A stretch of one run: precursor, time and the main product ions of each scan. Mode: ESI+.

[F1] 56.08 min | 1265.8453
958.9464(1000)
957.9580(522)
956.9819(187)
974.8955(181)
634.8076(150)
1098.4453(148)
796.6703(128)
633.9673(122)
639.4709(120)
265.2866(119)
795.7633(107)
1156.9391(107)
615.8561(88)
601.6393(83)
801.7642(71)
1221.8901(66)
616.7564(63)
614.7751(61)

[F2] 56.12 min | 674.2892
364.2579(1000)
656.6556(303)
657.4588(232)
655.7706(176)
311.2505(170)
390.2986(78)
627.4895(61)
296.3347(58)
392.3052(41)

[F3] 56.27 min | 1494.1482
760.7023(1000)
734.6970(949)
774.7079(137)
748.7040(126)
1435.1891(57)
943.6930(56)
917.8516(48)

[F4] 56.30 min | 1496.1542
761.7291(1000)
735.7327(915)
760.7383(617)
734.7563(571)
762.7206(530)
736.7102(426)
775.7388(120)
749.7067(119)
748.7216(92)
1437.2388(89)
774.7510(76)
776.7699(72)
944.8318(53)
750.7808(51)
918.8358(40)

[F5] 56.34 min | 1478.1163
718.6230(1000)
760.6185(681)
774.6690(135)
744.7478(117)
732.6667(102)
943.7100(99)
734.6333(68)
1419.1270(60)

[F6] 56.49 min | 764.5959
184.0735(1000)
185.0770(405)
186.0777(390)
124.9998(86)
187.0814(72)

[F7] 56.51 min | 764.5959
183.9869(1000)
186.0443(546)
185.0454(490)
187.0418(142)
705.6085(71)

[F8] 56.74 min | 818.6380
760.6577(1000)
184.0735(611)
633.7299(412)
677.7023(402)
759.5969(349)

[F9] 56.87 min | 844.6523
786.7420(1000)
659.7366(984)
703.7601(688)
785.6525(413)
183.9995(198)
826.8058(140)
784.9677(97)
657.7870(51)

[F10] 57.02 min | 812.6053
184.0157(1000)
185.0015(194)
752.6295(162)

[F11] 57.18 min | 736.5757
184.0734(1000)
185.0770(249)
186.0777(104)

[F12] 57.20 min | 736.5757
184.0040(1000)
184.9992(275)
185.9775(104)

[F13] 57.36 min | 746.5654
605.6108(1000)
183.9776(584)
604.6367(157)
603.5968(85)

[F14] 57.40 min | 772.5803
184.0324(1000)
631.7098(959)
630.7314(289)
629.7407(98)
603.7803(58)
712.6904(56)
729.6312(54)
713.6252(46)

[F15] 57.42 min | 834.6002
183.9691(1000)
775.5897(937)
774.7353(229)
651.5867(197)
650.6846(44)

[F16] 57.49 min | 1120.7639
1102.8312(1000)
616.6635(774)
940.8553(198)
958.8110(114)
634.7747(68)
778.8605(62)
957.8737(46)
760.7459(44)
586.7013(41)

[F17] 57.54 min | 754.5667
390.3086(1000)
391.3117(760)
389.3052(470)
613.5150(202)
164.0083(197)
365.2647(166)
591.5348(145)
364.2613(126)
184.0735(109)
711.4940(102)
146.9819(94)
571.4656(74)
366.2672(69)
120.9661(65)
695.5073(61)
266.2844(57)
267.2878(50)

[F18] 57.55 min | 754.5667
365.3036(1000)
364.3275(776)
390.3432(503)
366.2982(450)
391.3488(371)
389.3789(256)
736.6747(256)
613.6342(148)
695.5896(143)
711.5930(96)
735.6841(61)
266.2714(46)

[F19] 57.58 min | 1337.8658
971.8425(1000)
971.0392(812)
786.8954(690)
954.9482(631)
1133.9330(607)
1135.0364(518)
1116.8512(501)
1319.9971(488)
1132.9895(272)
1301.7599(242)
972.8256(234)
630.8942(227)
648.8602(140)
1188.1199(132)
1225.9851(130)
809.6727(110)
1166.6494(102)
612.7052(101)

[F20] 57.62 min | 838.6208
183.9840(1000)
715.6277(325)
185.0009(244)
653.6357(244)
391.1939(142)
186.0533(101)
261.9965(96)
791.7484(89)
761.6458(66)
779.6736(52)
778.6661(41)

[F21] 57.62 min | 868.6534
184.0733(1000)
685.4181(413)
504.3444(148)
683.5995(144)
207.9972(47)
801.8210(45)
350.1036(44)
556.2383(43)
445.2697(42)
236.8714(41)

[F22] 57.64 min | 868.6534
683.7049(1000)
810.6882(446)
809.6600(111)
504.4537(74)
685.5895(62)
586.4532(61)
808.5740(59)
850.6899(53)

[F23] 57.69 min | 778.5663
393.3773(1000)
392.3925(797)
390.3484(731)
760.7119(413)
394.3569(404)
386.3546(387)
389.3969(307)
385.3423(238)
387.3541(188)
759.7228(187)

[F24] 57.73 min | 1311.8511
1294.0011(1000)
1091.0115(709)
786.8088(523)
760.8150(457)
604.8328(356)
928.8776(302)
744.7683(251)
1150.0303(242)
827.8279(214)
784.8175(198)
1267.5372(189)
971.6391(182)
788.8738(166)
1268.2233(157)
933.8693(156)
366.1010(152)
1106.0310(137)
1012.0864(135)

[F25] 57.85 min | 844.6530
659.6851(1000)
786.7152(327)
785.7228(112)
184.0742(72)
682.7509(44)
721.7605(43)
826.8731(42)

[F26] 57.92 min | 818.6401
633.6823(1000)
184.0153(241)
677.6382(147)
759.6315(142)
760.6813(129)
775.5980(127)
633.0093(51)
504.4399(45)

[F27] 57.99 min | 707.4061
351.3900(1000)
184.0154(765)
322.0480(378)
333.4109(333)
690.4796(322)
689.8334(110)
185.0255(82)
688.8187(45)

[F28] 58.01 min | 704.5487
184.0735(1000)
340.2926(277)
341.2961(181)
339.2895(168)
185.0766(57)
314.2763(40)

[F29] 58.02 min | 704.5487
365.3037(1000)
364.3101(722)
366.3004(538)
686.6655(304)
340.3295(297)
563.6272(204)
341.3367(180)
339.3382(174)
391.3331(137)
184.0085(108)
392.3246(104)
390.3248(91)
685.7538(75)
393.4212(43)

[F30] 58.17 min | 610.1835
355.0703(1000)
221.0846(282)
285.0098(239)
281.0513(172)
299.0620(160)
149.0450(157)
400.9849(142)
239.0952(108)
415.0370(106)
266.9992(72)
418.9955(53)
344.9771(41)

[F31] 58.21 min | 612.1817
357.0678(1000)
355.0705(604)
356.0708(404)
221.0846(265)
149.0450(144)
417.0352(129)
402.9829(124)
281.0514(123)
285.0098(119)
299.0619(112)
223.0810(108)
239.0952(101)
301.0592(94)
287.0069(94)
283.0485(92)
222.0852(75)
491.0543(55)
282.0515(54)

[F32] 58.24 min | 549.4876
264.2538(1000)
530.6120(609)
531.5727(417)
265.2112(359)
518.5706(122)
237.1981(95)
282.2606(91)
519.6063(69)
313.2587(59)
239.2326(58)
284.2898(54)

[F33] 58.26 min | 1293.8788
1090.9313(1000)
928.8455(856)
604.8137(673)
586.6818(419)
415.3521(178)
808.6161(169)
826.4580(134)
1277.9581(113)
695.8062(110)
1044.1708(107)
901.8321(93)
1131.8230(83)
1276.2063(81)
715.5930(79)
785.8471(74)
809.7583(64)
993.1084(62)
984.4622(61)

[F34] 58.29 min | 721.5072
184.0362(1000)
580.8038(401)
663.8744(162)
606.7411(112)
703.8642(94)
704.8466(91)
579.8325(91)
185.0098(85)
702.7682(48)
578.7411(43)

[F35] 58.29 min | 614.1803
357.0677(1000)
359.0656(601)
358.0678(540)
356.0704(313)
221.0844(262)
223.0808(259)
355.0701(246)
287.0067(226)
149.0448(207)
301.0590(176)
283.0485(170)
402.9826(126)
222.0847(123)
285.0093(120)
404.9793(118)
286.0097(115)
151.0413(114)
419.0326(95)

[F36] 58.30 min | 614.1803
357.0980(1000)
359.1215(674)
358.0990(472)
356.1512(289)
355.1261(179)
581.1921(100)
223.0326(49)
597.3643(46)
373.1657(42)

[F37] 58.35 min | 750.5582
184.0734(1000)
185.0770(203)
707.5004(136)
186.0772(67)
585.1842(64)
166.0266(56)
164.0073(53)
492.4401(51)
268.1826(49)
102.9409(47)
372.9967(46)

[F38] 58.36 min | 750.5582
184.0038(1000)
707.6100(776)
663.6074(417)
364.2857(333)
625.5923(325)
390.3136(314)
626.6235(253)
184.9904(203)
387.4380(189)
392.4723(178)
732.6411(131)
609.7871(125)
412.3754(53)
359.3604(52)
361.2944(52)

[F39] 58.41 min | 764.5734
184.0264(1000)
378.3058(565)
185.0269(472)
584.6675(369)
387.4189(334)
186.0035(304)
579.6882(250)
264.3105(197)
236.2727(187)
665.5313(170)
663.5645(159)
746.7534(127)
602.8148(117)
664.5911(111)
586.8001(105)
623.6860(76)
187.0695(64)
280.2637(61)

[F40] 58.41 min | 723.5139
664.5813(1000)
663.5541(545)
599.6758(514)
608.5967(139)
705.7607(72)
184.0748(48)
665.5074(47)

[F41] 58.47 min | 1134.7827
1134.7694(1000)
327.0597(679)
264.2693(418)
333.3121(261)
799.8067(247)
396.8194(233)
269.7155(232)
257.0910(231)
404.4686(229)
1051.2174(226)
344.3905(225)
1094.1498(219)
191.1610(213)
421.5149(210)
140.8784(208)
1095.0668(203)
519.5587(203)
469.0175(202)

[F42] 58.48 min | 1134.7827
1116.8965(1000)
630.6892(738)
954.8694(175)
792.7325(119)
972.8654(79)
648.8251(71)
972.0870(59)
612.7884(57)

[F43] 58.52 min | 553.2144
497.2716(1000)
496.2701(545)
441.2094(388)
440.2054(291)
495.2681(71)
385.1483(54)
439.2042(50)
384.1401(42)

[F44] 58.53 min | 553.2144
496.3553(1000)
497.3473(357)
536.1259(155)
495.4287(137)

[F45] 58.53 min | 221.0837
221.0845(1000)
149.0449(9)

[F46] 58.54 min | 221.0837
73.1074(1000)
211.1416(595)
212.0612(390)
193.1776(301)
203.0924(283)
207.1665(108)
175.1659(86)
173.2057(65)
123.0677(63)
209.0551(61)

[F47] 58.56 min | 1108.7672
1090.8641(1000)
604.6890(624)
928.8182(217)
946.8241(120)
766.8530(100)
622.7285(85)

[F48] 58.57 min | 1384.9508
1020.8999(1000)
786.8964(393)
1182.9932(243)
809.9442(157)
722.5367(153)
653.6083(132)
712.4076(117)
749.7078(112)
814.6346(103)
1366.9802(77)

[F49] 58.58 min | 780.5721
393.3784(1000)
392.3765(752)
394.3753(440)
388.3819(427)
387.3665(257)
389.3539(255)
762.7410(247)
639.6934(232)
761.7164(102)

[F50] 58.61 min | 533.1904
515.6128(1000)
221.0808(664)
369.2747(405)
516.5332(319)
295.1314(212)
497.5868(202)
514.5977(115)
475.5660(105)
402.4543(99)
239.0509(99)
477.7586(85)
476.5069(80)
125.0630(76)
473.4715(72)
225.0939(69)
351.4108(67)
447.5459(63)
469.3853(60)

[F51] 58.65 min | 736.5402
184.0734(1000)
185.0768(266)
186.0777(107)
294.3151(62)
295.3192(57)

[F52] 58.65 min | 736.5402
183.9879(1000)
663.4957(708)
184.9992(289)
294.3361(165)
295.3087(146)
186.0518(69)
607.5847(69)
718.9224(63)
719.7336(49)

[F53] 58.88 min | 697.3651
323.3774(1000)
680.4109(381)
340.0842(287)
305.3419(182)
679.7905(81)

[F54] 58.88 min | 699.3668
682.3647(1000)
323.3193(917)
324.3860(542)
325.3593(504)
681.5036(201)
342.0839(196)
340.2161(164)
341.1719(105)

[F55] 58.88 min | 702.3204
339.2893(1000)
702.3209(175)
313.2737(167)
311.2584(165)
364.2609(137)
266.2843(73)
135.1169(47)
121.1012(45)
95.0853(44)

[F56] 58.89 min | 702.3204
364.2873(1000)
339.3021(302)
392.3672(180)
390.3235(154)
684.6147(145)

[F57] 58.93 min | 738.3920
614.6558(1000)
378.3077(953)
695.6071(790)
361.4435(300)
720.8004(255)
679.5445(214)
613.7034(157)
597.6758(153)
183.9549(150)
186.1485(105)
592.7451(84)
575.7288(83)
663.5803(79)
400.4387(65)
185.0334(61)
665.6485(57)
482.7559(55)
664.8314(54)

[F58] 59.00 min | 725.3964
605.5500(1000)
627.5316(684)
120.9660(355)
146.9817(314)
542.4918(274)
164.0082(145)
361.2739(124)
666.4838(123)
681.4851(106)
600.5016(93)
265.2524(83)
441.2358(79)
95.0853(78)
362.2774(77)
578.5211(69)
364.2630(57)
266.2831(56)
135.1176(51)

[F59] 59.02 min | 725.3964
627.6907(1000)
605.6691(151)
600.6373(125)
681.5541(93)
364.2955(84)
666.7115(80)
682.7044(50)
601.7155(47)
365.3788(44)
707.7519(41)

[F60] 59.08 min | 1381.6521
1017.0402(1000)
1014.8831(887)
1016.0601(826)
1177.9379(719)
1179.0598(685)
1136.0736(372)
813.1184(352)
1347.0686(318)
1363.3406(262)
1351.9528(247)
1196.2770(200)
621.6531(157)
810.8712(112)
718.7896(86)
920.1350(53)

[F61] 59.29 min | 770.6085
629.6870(1000)
184.0119(658)
726.6596(467)
727.6413(311)
628.7104(235)
711.6250(197)
725.8636(59)

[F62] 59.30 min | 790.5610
184.0733(1000)
185.0769(264)
186.0777(169)
441.2371(125)
167.9797(119)
506.2614(100)
264.2686(85)
124.9997(69)
262.2531(63)
747.4904(60)
185.9901(58)
443.2530(57)
329.2423(56)
463.2194(42)

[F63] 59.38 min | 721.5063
184.0733(1000)
371.0468(226)
185.0768(110)

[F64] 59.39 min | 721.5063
183.9935(1000)
371.0532(590)
580.6302(139)
184.9816(83)

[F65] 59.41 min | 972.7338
954.8610(1000)
630.7400(673)
648.7593(46)

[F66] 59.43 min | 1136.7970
650.6985(1000)
632.7301(249)
974.8265(171)
812.8457(101)
973.9897(74)
1118.7544(66)

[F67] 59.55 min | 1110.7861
624.7713(1000)
606.7473(279)
786.7523(137)
948.9026(136)
948.2640(40)

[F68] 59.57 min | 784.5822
643.7165(1000)
184.0397(311)
724.6660(295)
725.6592(210)
600.6145(61)
741.6204(45)

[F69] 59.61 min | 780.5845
639.6584(1000)
393.3518(689)
392.3413(555)
394.3409(378)
388.3138(277)
762.7065(194)
390.3110(190)
389.3216(182)
387.3322(157)
721.6288(114)
599.6841(109)
391.3891(95)
761.8102(54)
264.2371(48)
617.6708(45)

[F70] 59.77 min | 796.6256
655.6758(1000)
184.0023(760)
737.5866(373)
613.6313(87)

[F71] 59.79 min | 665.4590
552.3320(1000)
553.3349(968)
609.3975(452)
608.3946(352)
496.2692(197)
551.3284(177)
497.2721(143)
665.4575(73)
495.2657(57)

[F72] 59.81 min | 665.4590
608.5893(1000)
609.4720(810)
607.6501(123)
552.4658(107)
553.4564(88)

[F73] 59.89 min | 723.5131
184.0733(1000)
185.0769(320)
186.0777(182)
146.9816(68)

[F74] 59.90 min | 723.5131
183.9666(1000)
599.6514(328)
184.9765(313)
186.0052(209)
598.6630(132)
705.8149(44)
664.6044(42)

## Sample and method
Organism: Homo sapiens
MS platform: LTQ Orbitrap Velos
Study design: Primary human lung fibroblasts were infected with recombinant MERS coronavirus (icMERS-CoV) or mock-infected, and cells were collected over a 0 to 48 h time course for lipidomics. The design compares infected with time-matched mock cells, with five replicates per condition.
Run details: method: lipidomics LC-MS/MS, positive mode, HSS T3, LTQ Orbitrap Velos; treatment: mock infection (no virus); material: primary lung fibroblasts; time: 24 h
Study: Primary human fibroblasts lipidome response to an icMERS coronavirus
